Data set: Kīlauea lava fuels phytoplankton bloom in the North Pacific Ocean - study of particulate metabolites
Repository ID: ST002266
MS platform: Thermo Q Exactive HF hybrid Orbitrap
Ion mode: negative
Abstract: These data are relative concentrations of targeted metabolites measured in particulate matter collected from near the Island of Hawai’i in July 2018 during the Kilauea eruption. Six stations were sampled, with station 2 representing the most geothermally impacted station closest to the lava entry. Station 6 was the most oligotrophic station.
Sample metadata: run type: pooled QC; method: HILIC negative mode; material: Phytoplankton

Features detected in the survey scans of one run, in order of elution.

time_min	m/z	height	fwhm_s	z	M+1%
11.07	72.9919	5.5e4	7	-	-
11.08	178.8147	2.7e5	21	-	-
11.08	79.9562	2.2e5	8	-	-
11.08	184.0068	1.8e5	70	-	-
11.08	180.8124	1.5e5	21	-	-
11.08	208.9407	1.5e5	22	-	-
11.08	154.0615	9.7e4	9	-	-
11.08	221.0666	5.8e4	4	-	-
11.08	133.0174	4.3e4	6	-	-
11.08	125.0054	4.1e4	6	-	-
11.08	239.1129	3.7e4	5	-	-
11.10	152.9469	3.3e5	33	-	-
11.10	60.9829	3.0e5	7	-	-
11.10	176.8167	1.9e5	19	-	-
11.10	151.9505	1.8e5	23	-	-
11.10	84.0079	1.1e5	12	-	-
11.10	168.9245	1.1e5	10	-	-
11.10	112.9846	6.1e4	19	-	-
11.10	135.0060	5.3e4	16	-	-
11.10	117.9277	4.7e4	6	-	-
11.10	129.0911	4.1e4	6	-	-
11.10	101.0233	3.9e4	5	-	-
11.10	176.9562	3.8e4	7	-	-
11.10	112.9982	3.6e4	9	-	-
11.11	80.9640	1.7e5	6	-	-
11.11	130.0273	6.3e4	7	-	-
11.11	148.9490	4.8e4	10	-	-
11.11	103.0390	3.9e4	10	-	-
11.11	270.0663	3.8e4	6	-	-
11.11	127.0253	3.3e4	6	-	-
11.13	142.9165	2.3e5	28	-	-
11.13	60.8694	2.1e5	8	-	-
11.13	111.9258	1.9e5	14	-	-
11.13	96.9534	1.4e5	18	-	-
11.13	214.0804	1.0e5	6	-	-
11.13	118.9652	6.2e4	14	-	-
11.13	216.7807	5.3e4	13	-	-
11.13	226.9156	4.6e4	14	-	-
11.13	256.2363	4.4e4	13	-	-
11.13	266.9318	4.1e4	6	-	-
11.14	182.0315	2.8e5	7	-	-
11.14	71.0126	1.6e5	13	-	-
11.14	292.0728	1.4e5	7	-	-
11.14	95.9750	1.4e5	6	-	-
11.16	166.9273	2.2e5	15	-	-
11.16	114.9352	1.9e5	9	-	-
11.16	132.0557	1.9e5	5	-	-
11.16	109.0397	1.3e5	5	-	-
11.16	91.0290	1.1e5	3	-	-
11.16	159.0660	7.5e4	7	-	-
11.16	149.9618	5.5e4	25	-	-
11.16	60.9667	5.3e4	7	-	-
11.16	152.9703	4.7e4	5	-	-
11.16	98.0236	4.5e4	15	-	-
11.17	242.0800	1.5e5	9	-	-
11.17	171.0058	9.6e4	7	-	-
11.17	318.0962	4.9e4	7	-	-
11.17	74.9607	4.6e4	9	-	-
11.17	311.8974	4.5e4	10	-	-
11.19	209.9416	5.5e4	23	-	-
11.19	148.1123	3.9e4	17	-	-
11.21	222.9699	6.4e4	24	-	-
11.22	61.0012	2.4e5	6	-	-
11.22	214.0782	1.4e5	6	-	-
11.22	153.9476	9.1e4	18	-	-
11.22	60.9793	6.4e4	16	-	-
11.24	61.0041	8.6e4	12	-	-
11.24	228.0702	5.2e4	7	-	-
11.24	188.9030	4.7e4	15	-	-
11.25	60.9830	3.3e5	10	-	-
11.27	224.9186	6.3e4	22	-	-
11.27	117.0909	4.5e4	10	-	-
11.27	129.0547	3.6e4	9	-	-
11.29	214.7831	6.0e4	15	-	-
11.29	150.9586	5.8e4	16	-	-
11.29	140.9647	5.7e4	21	-	-
11.29	129.0911	5.6e4	42	-	-
11.30	60.8694	2.0e5	10	-	-
11.30	196.0642	4.9e4	5	-	-
11.30	137.9396	4.6e4	8	-	-
11.32	61.0359	1.2e5	54	-	-
11.33	237.1246	1.7e5	51	-	-
11.33	111.0189	6.1e4	7	-	-
11.33	103.0390	4.3e4	10	-	-
11.35	107.0352	2.7e5	11	-	-
11.35	132.0557	1.7e5	10	-	-
11.35	61.0268	1.2e5	26	-	-
11.35	157.0503	8.5e4	21	-	-
11.35	118.0401	7.4e4	8	-	-
11.35	138.0317	6.7e4	8	-	-
11.35	171.0665	5.8e4	8	-	-
11.35	91.0290	5.7e4	9	-	-
11.35	92.0243	5.4e4	7	-	-
11.37	175.0607	7.6e4	11	-	-
11.37	161.0449	6.6e4	8	-	-
11.37	228.0701	6.2e4	4	-	-
11.37	135.9817	6.2e4	29	-	-
11.37	162.9761	4.0e4	6	-	-
11.38	239.1069	4.5e4	23	-	-
11.40	134.9596	3.0e5	68	-	-
11.40	60.9565	1.2e5	8	-	-
11.40	89.0233	6.9e4	34	-	-
11.40	404.5598	5.5e4	8	-	-
11.41	214.0806	1.4e5	19	-	-
11.41	211.0375	9.2e4	8	-	-
11.41	101.0233	7.7e4	27	-	-
11.41	128.0343	7.7e4	11	-	-
11.41	60.9739	6.4e4	6	-	-
11.43	191.0556	3.5e5	9	-	-
11.43	127.0503	1.2e5	8	-	-
11.43	168.0146	9.4e4	9	-	-
11.43	170.9366	6.9e4	24	-	-
11.43	137.9397	5.6e4	8	-	-
11.44	256.2365	7.6e4	64	-	-
11.44	112.9846	5.0e4	5	-	-
11.46	307.0524	5.8e4	7	-	-
11.48	61.0017	2.5e5	7	-	-
11.48	60.8694	2.4e5	6	-	-
11.48	117.0397	1.8e5	30	-	-
11.48	289.0420	1.7e5	9	-	-
11.48	241.0118	7.6e4	11	-	-
11.48	347.0324	5.5e4	7	-	-
11.48	130.9826	4.8e4	30	-	-
11.49	112.9982	5.0e4	23	-	-
11.51	61.0168	7.9e4	18	-	-
11.51	174.9404	5.9e4	17	-	-
11.51	173.9568	5.7e4	11	-	-
11.52	96.9763	2.1e5	25	-	-
11.52	325.0187	9.5e4	10	-	-
11.52	159.0656	8.1e4	9	-	-
11.52	147.0291	6.5e4	24	-	-
11.52	209.9339	6.4e4	13	-	-
11.54	61.0270	1.6e5	32	-	-
11.54	280.1041	1.1e5	7	-	-
11.54	98.0236	7.9e4	19	-	-
11.55	252.8843	1.6e5	36	-	-
11.55	131.0453	8.4e4	12	-	-
11.55	72.9919	7.0e4	4	-	-
11.55	135.0060	4.3e4	6	-	-
11.57	287.1253	2.6e5	10	-	-
11.57	85.0283	1.4e5	10	-	-
11.57	232.9247	1.1e5	23	-	-
11.57	353.0848	5.3e4	8	-	-
11.58	154.9467	2.1e5	40	-	-
11.58	227.7000	1.1e5	32	-	-
11.58	171.1384	1.0e5	16	-	-
11.58	321.0497	9.8e4	10	-	-
11.58	269.1148	8.6e4	9	-	-
11.58	421.0359	8.4e4	7	-	-
11.58	152.9704	7.7e4	83	-	-
11.58	284.2681	7.3e4	45	-	-
11.60	433.0759	3.2e5	7	-	-
11.60	210.9314	2.1e5	19	-	-
11.60	399.1553	1.7e5	10	-	-
11.60	262.1027	8.7e4	11	-	-
11.60	286.9123	8.6e4	21	-	-
11.60	423.0334	8.3e4	7	-	-
11.60	96.9837	8.3e4	34	-	-
11.60	363.0788	6.6e4	7	-	-
11.60	154.9231	5.9e4	29	-	-
11.62	178.0364	3.0e5	9	-	-
11.62	435.0739	2.9e5	8	-	-
11.62	129.0183	2.8e5	10	-	-
11.62	388.1231	2.4e5	9	-	-
11.62	60.9569	1.3e5	8	-	-
11.62	152.9259	1.1e5	30	-	-
11.63	114.9352	3.3e5	46	-	-
11.63	375.1192	2.8e5	8	-	-
11.63	254.8822	1.9e5	22	-	-
11.63	390.1202	8.6e4	7	-	-
11.63	78.9657	8.0e4	58	-	-
11.63	228.0700	5.5e4	19	-	-
11.65	60.8694	2.6e5	11	-	-
11.65	96.9764	2.3e5	42	-	-
11.65	355.1539	1.2e5	7	-	-
11.65	411.0957	9.3e4	11	-	-
11.65	116.9490	6.0e4	11	-	-
11.65	149.9617	5.2e4	10	-	-
11.66	332.8601	6.2e4	7	-	-
11.66	94.9631	4.6e4	14	-	-
11.66	150.9371	3.8e4	7	-	-
11.68	194.9054	2.2e5	31	-	-
11.68	61.9981	9.3e4	17	-	-
11.68	330.8617	5.5e4	11	-	-
11.68	128.8997	5.3e4	8	-	-
11.68	233.1546	4.3e4	11	-	-
11.69	101.0233	6.8e4	8	-	-
11.69	166.0286	6.5e4	5	-	-
11.69	270.0660	6.0e4	9	-	-
11.72	136.9571	6.4e4	33	-	-
11.74	60.9740	8.8e4	32	-	-
11.74	117.0183	4.8e4	13	-	-
11.76	128.8911	3.4e5	6	-	-
11.76	250.9632	4.4e4	7	-	-
11.77	121.0285	3.3e5	15	-	-
11.79	77.9684	1.1e5	44	-	-
11.79	157.9972	5.6e4	11	-	-
11.80	60.9789	7.5e4	19	-	-
11.80	153.9477	6.3e4	10	-	-
11.80	150.9586	5.8e4	16	-	-
